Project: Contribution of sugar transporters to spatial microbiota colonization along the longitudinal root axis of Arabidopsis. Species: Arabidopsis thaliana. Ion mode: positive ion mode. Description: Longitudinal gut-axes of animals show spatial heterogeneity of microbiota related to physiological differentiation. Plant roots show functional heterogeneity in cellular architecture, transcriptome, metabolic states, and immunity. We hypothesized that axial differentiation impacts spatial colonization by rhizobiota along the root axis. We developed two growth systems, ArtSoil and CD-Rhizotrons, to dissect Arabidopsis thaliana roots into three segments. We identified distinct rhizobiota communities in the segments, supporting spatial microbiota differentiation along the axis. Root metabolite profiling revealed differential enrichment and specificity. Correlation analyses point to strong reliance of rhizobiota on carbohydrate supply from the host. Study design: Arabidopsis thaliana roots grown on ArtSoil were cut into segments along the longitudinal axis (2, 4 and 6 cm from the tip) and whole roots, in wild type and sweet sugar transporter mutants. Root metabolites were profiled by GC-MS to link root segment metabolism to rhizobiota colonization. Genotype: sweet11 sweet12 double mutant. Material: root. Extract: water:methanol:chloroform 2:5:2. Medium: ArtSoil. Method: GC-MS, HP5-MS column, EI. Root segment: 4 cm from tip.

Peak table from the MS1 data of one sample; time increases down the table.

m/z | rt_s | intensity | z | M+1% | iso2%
292.1 | 702 | 4.0e3 | 1 | 27 | -
220.0 | 702 | 2.3e3 | - | - | -
204.0 | 702 | 3.3e3 | - | - | -
205.0 | 702 | 2.4e3 | - | - | -
102.0 | 702 | 1.6e3 | - | - | -
159.9 | 702 | 1.4e3 | - | - | -
383.2 | 704 | 4.0e3 | 1 | 28 | 16
83.0 | 704 | 2.4e3 | - | - | -
363.1 | 704 | 1.6e3 | 1 | 30 | -
201.0 | 704 | 1.9e3 | - | - | -
153.0 | 704 | 1.6e3 | - | - | -
169.0 | 704 | 1.9e3 | - | - | -
142.0 | 704 | 1.3e3 | - | - | -
129.0 | 705 | 3.5e3 | - | - | -
155.0 | 705 | 1.4e3 | - | - | -
247.1 | 705 | 1.5e3 | - | - | -
198.0 | 706 | 2.4e3 | - | - | -
100.0 | 706 | 2.4e3 | - | - | -
156.0 | 706 | 1.6e3 | - | - | -
257.0 | 706 | 1.3e3 | - | - | -
185.0 | 706 | 1.4e3 | - | - | -
234.9 | 707 | 1.3e3 | - | - | -
235.1 | 707 | 1.3e3 | - | - | -
243.0 | 707 | 1.6e3 | - | - | -
130.1 | 707 | 9.1e3 | - | - | -
184.0 | 707 | 4.9e3 | - | - | -
224.0 | 707 | 3.6e3 | 1 | 26 | 18
110.0 | 707 | 5.0e3 | - | - | -
205.0 | 707 | 1.5e3 | - | - | -
106.0 | 707 | 1.5e3 | - | - | -
279.0 | 707 | 1.3e3 | - | - | -
70.1 | 708 | 5.3e3 | - | - | -
259.0 | 708 | 1.3e3 | - | - | -
105.0 | 708 | 5.5e3 | - | - | -
299.1 | 708 | 4.0e3 | 1 | 27 | -
104.0 | 708 | 3.1e3 | - | - | -
115.0 | 708 | 2.9e3 | - | - | -
88.9 | 708 | 1.4e3 | - | - | -
91.1 | 708 | 7.1e3 | - | - | -
84.0 | 708 | 5.9e3 | - | - | -
